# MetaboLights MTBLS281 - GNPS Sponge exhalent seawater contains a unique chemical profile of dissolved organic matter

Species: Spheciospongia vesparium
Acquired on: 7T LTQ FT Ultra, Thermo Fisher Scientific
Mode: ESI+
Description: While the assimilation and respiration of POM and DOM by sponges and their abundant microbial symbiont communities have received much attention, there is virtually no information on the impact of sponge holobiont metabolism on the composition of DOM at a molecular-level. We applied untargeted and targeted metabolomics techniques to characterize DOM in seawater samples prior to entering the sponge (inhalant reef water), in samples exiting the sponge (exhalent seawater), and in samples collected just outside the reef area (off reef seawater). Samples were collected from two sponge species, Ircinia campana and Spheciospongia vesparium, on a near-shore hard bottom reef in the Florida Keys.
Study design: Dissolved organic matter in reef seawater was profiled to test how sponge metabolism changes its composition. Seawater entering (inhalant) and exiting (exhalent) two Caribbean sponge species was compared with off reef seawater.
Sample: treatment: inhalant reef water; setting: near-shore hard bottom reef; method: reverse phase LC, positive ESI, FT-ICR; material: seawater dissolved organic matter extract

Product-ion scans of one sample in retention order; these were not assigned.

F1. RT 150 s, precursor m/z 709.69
335.1483	6
532.5827	10
557.2352	6
566.3588	7
593.3511	7
619.1398	7
629.3442	6
645.1447	10
647.3228	6
648.0214	6
656.2606	8
665.1635	31
666.3617	15
667.1039	7
673.1127	24
674.0189	8
674.9243	6
677.2595	8
691.1370	100
692.1824	65
693.0549	12
700.9135	8

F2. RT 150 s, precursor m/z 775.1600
392.3476	9
432.1491	8
501.1579	8
512.2425	11
567.1485	10
573.1107	14
593.3916	8
613.1716	9
643.7467	18
669.0652	16
679.8632	8
685.7007	8
686.3049	13
694.4830	10
712.4802	11
714.4736	12
729.4555	9
730.3755	13
731.2476	47
738.9663	25
756.2657	9
757.1406	100

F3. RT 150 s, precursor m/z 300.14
196.1542	5
210.0571	3
226.0311	3
236.0183	6
237.0144	3
238.0609	8
239.1065	3
240.0943	20
241.0588	4
254.1286	19
255.0244	5
256.1005	13
258.0804	4
264.1115	12
265.0276	4
267.9820	5
269.1991	4
272.0533	5
281.1143	16
281.9901	100
283.0279	17
291.2205	4

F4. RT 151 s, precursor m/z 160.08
69.9072	2
83.9258	3
96.1313	3
100.0510	22
100.8716	3
103.0203	4
113.9310	23
118.0405	5
118.9434	8
126.9122	5
128.0041	14
131.9981	23
141.9442	100
143.1187	31
144.8935	5

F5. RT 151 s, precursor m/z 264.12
160.0300	5
174.1172	3
176.0748	7
178.0707	4
190.1528	7
192.0527	4
200.0506	4
202.0257	13
203.0579	3
203.9913	13
205.0367	8
206.1703	4
218.0238	28
219.0488	7
220.0857	30
220.9816	5
222.1379	5
228.0871	16
234.0783	3
236.0565	8
246.0412	100
247.0802	22

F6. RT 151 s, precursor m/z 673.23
315.1342	7
541.3377	6
584.4352	9
585.1744	9
593.0468	9
611.3130	24
612.2393	6
613.0436	6
619.2075	8
628.1600	10
629.1274	28
630.2722	12
635.8121	8
637.1552	10
641.4490	7
642.3229	8
643.2208	6
645.2362	9
654.2040	33
655.1571	100
655.9965	28
664.2341	16

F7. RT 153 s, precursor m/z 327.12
238.0861	3
247.0450	2
249.0368	2
253.0392	8
263.0678	3
265.0666	10
266.1964	2
267.0016	8
268.0869	3
268.9619	2
281.0673	13
282.1830	4
283.0820	16
284.2552	2
291.1191	9
292.0445	4
296.2133	2
299.1142	5
308.2162	4
309.0886	100
310.0736	19
317.8415	4

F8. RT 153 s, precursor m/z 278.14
147.9370	3
174.0302	3
187.9390	5
192.0385	5
200.1083	4
204.1799	5
206.1373	3
214.1579	6
216.0982	7
218.0593	12
219.0726	3
232.0286	19
233.0228	4
234.0211	25
235.1411	4
236.0819	7
242.0886	10
247.0471	3
250.1190	4
260.1229	100
261.0243	14
268.7510	4

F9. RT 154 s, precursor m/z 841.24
329.1365	10
399.2709	11
464.2344	8
521.5011	9
538.1513	40
539.3206	18
679.3212	9
685.3369	22
693.1609	16
717.8360	13
729.5215	18
753.3481	29
762.5089	23
775.0770	8
779.1521	18
780.3555	13
781.1526	12
797.1589	48
805.2330	9
813.9881	24
823.0963	100
824.1296	9

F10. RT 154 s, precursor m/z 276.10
171.1020	3
184.1813	3
188.1138	3
200.0833	5
202.0608	7
212.0373	5
214.0676	11
214.9888	4
216.0251	15
217.0695	4
230.0760	23
231.0830	6
232.1029	13
233.9100	4
240.1661	9
244.2216	3
248.2065	7
253.7479	3
257.0930	3
258.0821	100
258.9883	20
266.9249	5

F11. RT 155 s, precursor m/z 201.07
111.0298	3
113.9203	4
123.8722	2
128.8729	7
141.1331	3
142.0050	19
154.0715	3
154.9988	14
156.1494	3
156.9435	4
158.9978	3
167.9574	15
173.0213	10
182.2225	2
183.0634	34
184.0627	22
186.0223	100
192.0456	3

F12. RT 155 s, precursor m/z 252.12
162.0309	4
164.0439	4
166.0580	8
176.0495	5
177.0400	9
180.1195	7
190.1150	6
191.0500	6
192.0160	23
193.0422	6
194.0269	15
206.0235	16
207.0218	6
208.0245	23
210.0161	5
216.0847	8
221.0959	4
222.2089	4
224.0791	9
233.0476	13
234.0963	100
234.9344	11

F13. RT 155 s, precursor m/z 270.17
154.0478	6
155.9808	16
166.1034	3
168.0131	2
170.1680	3
206.1935	3
208.1635	3
210.0587	31
211.0815	4
212.0083	2
224.0701	19
225.1222	5
226.0776	11
228.1344	3
234.1755	14
235.1279	2
238.0717	3
242.2742	7
252.0400	100
253.0383	13

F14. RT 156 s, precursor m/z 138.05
57.9674	4
69.0363	4
82.0077	14
83.8991	2
95.9017	100
97.0375	10
109.0029	2
109.9451	34
110.9471	32
120.0358	60
120.8602	21
123.1210	7
129.0719	3

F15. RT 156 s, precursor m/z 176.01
71.9866	5
84.8644	4
85.9636	4
88.9491	6
101.0944	5
107.0819	5
116.0414	10
123.1237	6
130.0772	22
132.1737	7
133.9081	12
135.0343	3
140.0937	11
143.8870	18
146.1142	8
147.0413	11
148.0810	45
152.9408	7
158.0117	100
159.0588	62
161.1255	7
167.0913	6

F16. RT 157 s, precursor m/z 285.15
124.9191	3
182.1174	2
205.0353	3
207.1013	8
223.0423	9
223.9895	3
225.0675	6
226.0856	4
239.0529	14
240.0829	5
241.0470	10
243.0604	3
245.1649	3
249.0624	10
250.0125	2
257.1171	4
266.1737	11
267.0586	100
268.1049	10

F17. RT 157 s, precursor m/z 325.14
213.1858	2
221.1494	2
251.1670	2
252.0860	2
253.1638	2
261.1462	4
263.0384	8
265.0627	7
266.2007	4
268.0940	32
269.1173	26
278.9990	15
280.1136	4
281.1060	16
289.1063	12
290.1871	3
294.1252	2
296.1933	2
297.1602	5
307.0729	100
308.1191	28
316.1006	3

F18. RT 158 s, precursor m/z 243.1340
116.0792	5
139.9618	5
141.1048	3
160.0467	4
178.8970	6
181.1135	5
182.0517	8
183.0515	16
184.0789	5
185.1152	5
196.0242	4
197.0018	17
198.0527	4
199.0307	6
201.0421	7
207.0665	10
208.1534	4
211.0855	5
215.1182	11
224.1448	5
225.0694	100
226.0574	17

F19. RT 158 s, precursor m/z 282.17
152.0010	2
178.0594	3
180.1169	3
181.9950	3
192.1650	3
194.2012	3
195.9587	6
208.0902	4
210.0972	3
217.9940	4
220.0760	10
222.0675	5
223.1214	3
223.9456	5
236.0922	16
237.1523	3
238.0960	12
239.0526	3
246.0382	10
253.9066	6
264.0812	100
265.0322	18

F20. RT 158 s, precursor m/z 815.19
266.3012	7
276.2057	7
361.1806	9
446.2599	14
591.2698	8
609.1973	8
612.5275	17
624.0877	10
699.3173	19
712.2029	29
715.4181	8
720.2353	9
735.1520	7
751.2228	17
753.3045	8
754.1548	7
771.2084	13
779.2728	37
784.3916	9
797.0444	100
797.5634	25
798.3306	21

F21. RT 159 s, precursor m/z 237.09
138.0918	4
146.0407	19
151.1312	4
161.8478	3
163.0799	3
164.1032	3
165.0761	3
175.0449	4
176.1146	5
177.1610	6
178.1028	4
191.0234	16
192.0959	4
193.0478	15
194.0992	3
195.0565	7
200.9154	6
204.9379	4
209.0539	10
219.0448	100
220.0276	33
222.1998	2

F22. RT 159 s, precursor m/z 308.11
176.1835	6
218.0608	5
219.1680	5
234.1534	5
244.1747	5
246.0936	13
247.0963	6
248.1825	9
249.1075	6
250.1173	7
260.8647	4
262.0877	22
263.0693	13
264.0601	20
265.1571	5
272.1135	13
276.1070	5
280.0784	7
289.1319	21
290.1522	100
291.1624	35
299.2238	5

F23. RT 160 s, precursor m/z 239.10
126.0143	2
138.8734	2
152.9830	3
166.0702	3
166.9709	3
176.1125	2
177.1796	6
178.0092	3
178.9310	8
179.9785	4
182.8337	2
193.1659	14
194.0451	5
195.1143	17
197.1479	3
203.1111	7
204.1876	2
208.9285	3
211.1789	6
220.1933	9
221.0041	100
222.1038	12

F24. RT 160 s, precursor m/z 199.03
68.9227	16
81.0649	15
82.9003	29
92.9866	8
94.9672	17
97.0813	26
107.0154	18
110.9902	11
113.9907	11
120.9201	17
125.0247	17
128.0947	7
137.0584	20
139.0039	8
152.9618	18
155.9786	10
157.9231	26
163.0796	16
180.0337	17
181.0165	100
182.1175	23
190.0256	16

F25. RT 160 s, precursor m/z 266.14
176.0751	2
177.0240	4
180.1342	4
188.1253	2
191.0523	2
192.1294	3
194.0169	4
202.1619	3
204.0453	9
206.0280	13
207.2126	3
208.1684	6
220.0533	17
221.0742	4
222.0470	16
223.1555	3
230.1983	8
233.9763	3
236.1128	3
238.1311	5
248.0949	100
249.0386	18

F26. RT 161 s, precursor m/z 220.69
134.0403	5
145.9547	5
149.9440	5
160.0317	14
160.9882	12
162.0938	9
165.0742	7
174.0286	32
174.9708	32
176.0498	29
177.0433	27
178.0451	19
178.9903	16
183.9820	8
190.0698	6
192.0446	27
193.0069	19
202.0624	89
202.9743	100
204.0009	15
206.0255	6
211.0238	7

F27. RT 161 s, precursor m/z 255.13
154.0730	3
166.9657	4
177.1196	4
180.1398	3
181.0475	4
191.0633	4
191.9940	4
193.0624	6
194.0576	6
195.1074	10
196.0235	9
208.0635	6
209.0771	18
210.0374	6
211.0461	12
213.0694	4
218.1119	4
219.0110	7
227.0428	6
236.0647	30
237.1015	100
238.0966	16

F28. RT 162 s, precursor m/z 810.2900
377.0591	8
510.1939	5
559.1727	6
571.9346	10
604.3642	6
607.1895	14
676.3650	5
721.1098	7
722.6781	6
726.0651	9
729.7609	9
734.3023	7
735.3688	7
761.3589	22
766.0981	21
774.1286	12
776.4714	5
789.2193	7
791.1145	6
792.2171	100
793.0832	11
800.8838	6

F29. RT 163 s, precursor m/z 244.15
83.8912	3
126.1161	4
155.9743	19
157.9912	4
168.1218	3
169.9817	4
182.0864	7
182.9720	3
184.0681	18
184.9326	4
198.0576	15
199.1773	4
200.2172	10
202.2073	6
208.0535	10
212.0559	5
213.0909	4
214.0457	4
215.9879	6
225.9874	100
226.9336	13
234.8557	4

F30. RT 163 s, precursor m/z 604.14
430.3106	6
480.2027	4
494.9355	5
495.9944	5
516.3007	5
521.3463	6
524.2230	5
526.1514	5
542.2140	6
543.1031	4
544.0707	4
550.0397	6
550.9160	6
558.2852	8
559.1774	9
560.2065	22
567.9969	11
569.0689	8
585.0869	9
586.0118	100
586.6274	9
587.1753	25
